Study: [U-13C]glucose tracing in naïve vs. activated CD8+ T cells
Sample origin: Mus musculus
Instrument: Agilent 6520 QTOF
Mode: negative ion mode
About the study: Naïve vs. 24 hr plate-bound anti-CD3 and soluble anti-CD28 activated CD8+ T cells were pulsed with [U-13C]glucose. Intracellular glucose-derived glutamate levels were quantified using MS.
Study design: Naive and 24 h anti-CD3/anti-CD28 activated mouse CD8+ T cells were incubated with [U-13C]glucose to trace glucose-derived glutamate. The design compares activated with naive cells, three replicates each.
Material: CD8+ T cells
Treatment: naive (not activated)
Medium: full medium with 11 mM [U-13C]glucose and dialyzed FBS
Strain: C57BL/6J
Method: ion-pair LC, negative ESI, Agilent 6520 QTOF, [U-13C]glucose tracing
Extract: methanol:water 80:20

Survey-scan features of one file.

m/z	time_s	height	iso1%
191.930	519	1.3e3	-
250.884	519	1.2e3	-
334.862	519	1.1e3	-
144.942	519	1.1e3	-
316.800	519	1.1e3	-
308.894	519	1.8e3	-
452.839	519	1.7e3	29
450.840	519	2.2e3	-
294.879	520	3.3e3	18
372.896	520	1.7e3	-
278.924	520	1.5e3	-
418.888	521	2.6e3	37
340.946	521	1.8e3	-
310.873	521	1.8e3	-
262.926	521	1.4e3	-
386.940	521	1.4e3	-
322.940	521	1.3e3	-
226.968	521	3.5e3	-
262.928	521	1.4e3	-
170.869	521	3.6e3	-
240.855	521	2.5e3	-
210.949	521	2.4e3	-
148.948	522	3.0e3	19
172.866	522	2.4e3	-
208.961	522	1.4e3	-
126.881	522	2.6e3	-
278.921	522	1.4e3	-
354.891	522	1.8e3	-
164.942	523	1.9e3	-
128.878	523	1.7e3	-
372.900	523	1.2e3	-
164.836	523	1.7e3	-
164.945	524	1.5e3	-
172.830	525	2.0e3	-
248.879	525	2.5e3	-
326.899	525	1.4e3	-
316.873	526	1.6e3	-
164.950	526	1.6e3	-
326.902	527	1.2e3	-
170.832	527	2.4e3	-
140.009	527	1.2e3	-
134.871	527	1.1e3	-
982.991	528	1.6e3	-
168.835	528	1.7e3	-
226.975	528	1.4e3	-
246.852	528	1.2e3	-
264.879	528	1.1e3	-
226.978	530	1.2e3	-
250.854	531	1.1e3	-
246.855	531	1.2e3	-
250.847	532	1.2e3	-
134.867	532	1.2e3	-
264.877	533	1.1e3	-
547.957	533	1.3e3	-
164.953	534	1.8e3	-
335.862	535	1.4e3	-
195.891	536	1.4e3	-
116.928	536	1.2e3	-
145.941	536	3.4e3	-
316.876	537	1.1e3	-
257.917	537	1.1e3	-
195.894	537	1.1e3	-
226.978	537	1.5e3	-
172.867	539	1.5e3	-
180.905	539	2.4e3	-
294.887	539	2.1e3	-
310.924	539	1.4e3	-
310.872	540	2.9e3	13
166.924	540	1.6e3	-
226.923	540	3.2e3	-
450.843	540	2.0e3	-
126.881	540	2.0e3	-
564.829	540	1.2e3	-
164.835	541	1.2e3	-
372.901	541	2.7e3	-
130.966	541	2.8e3	-
170.870	541	2.2e3	-
248.896	541	2.1e3	-
128.877	541	1.1e3	-
502.858	541	1.7e3	-
440.829	542	1.4e3	-
172.865	542	1.2e3	-
208.916	542	1.7e3	-
388.873	543	1.1e3	-
226.973	545	1.2e3	-
248.899	545	1.7e3	-
196.891	546	1.7e3	-
326.848	546	1.3e3	-
164.933	549	3.1e3	-
180.908	549	1.3e3	-
316.878	549	1.1e3	-
226.975	550	1.4e3	-
625.185	551	2.3e3	-
180.905	551	1.6e3	-
204.969	552	1.5e3	-
164.934	553	2.7e3	-
238.864	553	1.4e3	-
180.903	555	1.2e3	-
196.895	555	1.2e3	-
164.936	557	2.2e3	-
248.901	558	1.3e3	-
164.939	559	2.0e3	-
196.892	560	1.3e3	-
164.943	562	1.8e3	-
164.939	563	1.9e3	-
226.924	565	1.3e3	-
226.978	565	1.2e3	-
238.859	566	1.2e3	-
626.263	567	1.9e3	-
164.941	568	2.0e3	-
226.978	568	1.4e3	-
230.959	570	1.1e3	-
240.911	570	1.6e3	-
230.954	571	1.2e3	-
238.861	577	1.2e3	-
230.956	578	1.3e3	-
196.893	580	1.2e3	-
164.943	582	1.9e3	-
230.956	582	1.3e3	-
240.907	583	1.3e3	-
164.941	585	1.9e3	-
152.979	586	1.3e3	-
238.862	587	1.1e3	-
304.913	590	1.4e3	-
320.886	590	1.1e3	-
116.927	590	1.1e3	-
206.972	591	1.4e3	-
226.977	591	1.6e3	-
116.928	593	1.4e3	-
547.957	593	1.1e3	-
164.942	593	1.9e3	-
204.966	595	1.1e3	-
304.913	596	1.3e3	-
206.971	596	1.3e3	-
164.938	598	1.9e3	-
226.976	598	1.3e3	-
240.910	599	1.6e3	-
102.954	601	1.1e3	-
242.944	601	1.5e3	-
226.921	602	1.3e3	-
256.954	604	1.2e3	-
164.940	604	1.7e3	-
102.952	604	1.4e3	-
304.915	605	1.2e3	-
256.956	607	1.1e3	-
178.979	609	2.1e3	-
164.944	610	1.5e3	-
226.974	610	1.6e3	-
114.989	611	1.1e3	-
114.991	611	1.1e3	-
304.912	612	1.1e3	-
304.913	614	1.1e3	-
240.909	617	1.6e3	-
164.939	619	1.7e3	-
132.996	621	1.1e3	-
204.968	622	1.3e3	-
164.943	622	1.5e3	-
226.977	624	1.5e3	-
114.990	626	1.4e3	-
240.911	626	1.3e3	-
226.978	629	1.1e3	-
164.943	630	1.5e3	-
164.939	637	1.7e3	-
240.910	637	1.5e3	-
154.973	638	2.2e3	-
204.968	638	1.4e3	-
226.976	639	1.4e3	-
164.942	641	1.7e3	-
320.886	641	1.1e3	-
238.858	644	1.9e3	-
69.069	645	1.4e3	-
170.870	646	1.3e3	-
226.920	646	1.1e3	-
320.889	647	1.3e3	-
180.903	647	1.2e3	-
164.942	648	2.1e3	-
248.900	648	1.1e3	-
304.913	649	1.6e3	-
69.069	649	1.1e3	-
320.890	650	1.3e3	-
164.835	650	1.1e3	-
316.878	651	1.1e3	-
248.897	651	1.2e3	-
69.068	653	1.3e3	-
226.919	653	1.2e3	-
248.901	654	1.1e3	-
426.023	657	1.2e3	-
69.068	659	1.3e3	-
